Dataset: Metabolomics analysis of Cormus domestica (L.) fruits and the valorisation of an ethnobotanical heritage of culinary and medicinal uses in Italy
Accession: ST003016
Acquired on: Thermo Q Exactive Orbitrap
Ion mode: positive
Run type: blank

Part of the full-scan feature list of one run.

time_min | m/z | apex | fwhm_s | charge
6.79 | 230.2113 | 3.5e5 | 3 | -
6.79 | 167.1428 | 1.0e6 | 4 | -
6.79 | 293.1720 | 4.5e5 | 15 | -
6.79 | 300.2167 | 2.7e5 | 3 | -
6.80 | 277.1408 | 1.1e6 | 5 | -
6.81 | 345.1541 | 8.4e5 | 3 | -
6.81 | 362.1806 | 7.2e5 | 3 | -
6.81 | 130.9649 | 6.4e5 | 6 | -
6.81 | 269.0994 | 4.7e5 | 3 | -
6.81 | 390.2118 | 3.0e5 | 3 | -
6.81 | 383.1098 | 6.9e5 | 3 | -
6.82 | 271.1516 | 2.5e5 | 38 | -
6.82 | 180.9791 | 2.6e5 | 284 | -
6.83 | 295.1514 | 1.1e6 | 3 | 1
6.83 | 184.1330 | 9.7e5 | 4 | -
6.83 | 206.1149 | 7.8e5 | 3 | -
6.83 | 267.1952 | 4.7e5 | 3 | -
6.83 | 289.1772 | 4.2e5 | 4 | -
6.83 | 331.2167 | 1.0e6 | 3 | 1
6.84 | 236.1674 | 1.1e6 | 52 | -
6.84 | 255.1198 | 3.0e5 | 13 | -
6.85 | 288.1051 | 3.5e5 | 3 | -
6.86 | 327.1775 | 6.8e5 | 4 | -
6.86 | 293.1952 | 2.7e5 | 5 | -
6.87 | 315.1775 | 9.3e5 | 6 | -
6.87 | 219.0471 | 7.0e5 | 4 | -
6.87 | 241.0290 | 1.1e6 | 4 | -
6.87 | 241.1042 | 5.0e5 | 4 | -
6.88 | 221.1143 | 1.0e6 | 4 | -
6.88 | 299.1099 | 4.5e5 | 5 | -
6.88 | 212.1067 | 3.1e5 | 4 | -
6.89 | 213.1484 | 3.5e5 | 10 | -
6.90 | 263.1615 | 8.4e5 | 4 | -
6.90 | 223.1689 | 8.1e5 | 3 | -
6.90 | 299.1462 | 5.3e5 | 4 | -
6.90 | 149.9972 | 4.2e5 | 330 | -
6.93 | 179.1035 | 6.2e5 | 3 | -
6.93 | 285.1669 | 2.9e5 | 13 | -
6.94 | 181.1223 | 8.4e5 | 4 | -
6.95 | 277.1408 | 1.4e6 | 4 | 1
6.95 | 203.1037 | 4.1e5 | 3 | -
6.97 | 216.1591 | 4.5e5 | 4 | -
6.97 | 238.1410 | 3.4e5 | 3 | -
6.99 | 305.1720 | 3.8e5 | 3 | -
7.00 | 130.9649 | 6.1e5 | 4 | -
7.00 | 231.1588 | 3.8e5 | 4 | -
7.00 | 253.1406 | 1.1e6 | 5 | -
7.01 | 225.1093 | 1.1e6 | 4 | -
7.01 | 193.1193 | 7.5e5 | 5 | -
7.01 | 274.2010 | 4.7e5 | 4 | -
7.01 | 302.2323 | 4.0e5 | 4 | -
7.01 | 264.2319 | 3.5e5 | 3 | -
7.02 | 135.9816 | 1.3e6 | 360 | -
7.02 | 191.1037 | 6.8e5 | 4 | -
7.02 | 173.9772 | 5.6e5 | 265 | -
7.02 | 153.0544 | 3.1e5 | 12 | -
7.03 | 179.1069 | 2.9e5 | 18 | -
7.03 | 236.1852 | 2.0e6 | 3 | -
7.03 | 234.1695 | 1.9e6 | 3 | -
7.03 | 266.1960 | 1.3e6 | 3 | -
7.03 | 74.0599 | 1.1e6 | 212 | -
7.04 | 280.2116 | 1.2e6 | 3 | 1
7.04 | 237.1457 | 8.7e5 | 5 | -
7.04 | 261.1456 | 5.5e5 | 5 | -
7.04 | 329.1567 | 4.5e5 | 5 | -
7.04 | 307.0683 | 3.9e5 | 3 | -
7.04 | 229.1793 | 2.9e5 | 12 | -
7.04 | 131.0102 | 2.6e5 | 7 | -
7.04 | 145.1221 | 1.4e6 | 3 | -
7.04 | 431.2611 | 1.1e6 | 2 | 1
7.04 | 313.0620 | 6.7e5 | 3 | -
7.04 | 149.0806 | 5.4e5 | 3 | -
7.04 | 305.0678 | 4.0e5 | 3 | -
7.04 | 315.0590 | 3.6e5 | 3 | -
7.04 | 295.1126 | 3.2e5 | 3 | -
7.04 | 336.0864 | 2.7e5 | 3 | -
7.05 | 248.1852 | 6.9e5 | 4 | -
7.05 | 163.1326 | 6.0e5 | 4 | -
7.05 | 130.9649 | 5.2e5 | 3 | -
7.05 | 98.9840 | 1.5e6 | 8 | -
7.05 | 273.1180 | 6.9e5 | 3 | -
7.05 | 153.0522 | 3.0e5 | 23 | -
7.06 | 233.0910 | 1.5e6 | 6 | -
7.07 | 155.0467 | 4.6e5 | 6 | -
7.07 | 141.9584 | 1.6e6 | 31 | -
7.07 | 211.1090 | 1.1e6 | 5 | -
7.07 | 130.9649 | 5.6e5 | 1 | -
7.08 | 219.1349 | 4.0e5 | 3 | -
7.08 | 197.1143 | 3.6e5 | 5 | -
7.09 | 130.9649 | 5.6e5 | 4 | -
7.09 | 97.1010 | 4.0e5 | 32 | -
7.10 | 177.0882 | 1.4e6 | 4 | -
7.10 | 153.0540 | 2.9e5 | 32 | -
7.10 | 283.1513 | 2.6e5 | 4 | -
7.11 | 233.1144 | 5.2e5 | 3 | -
7.11 | 305.1720 | 3.7e5 | 3 | -
7.13 | 211.1298 | 6.3e5 | 9 | -
7.15 | 230.1748 | 3.3e5 | 5 | -
7.17 | 265.1772 | 3.6e5 | 6 | -
7.18 | 217.1195 | 6.7e5 | 3 | -
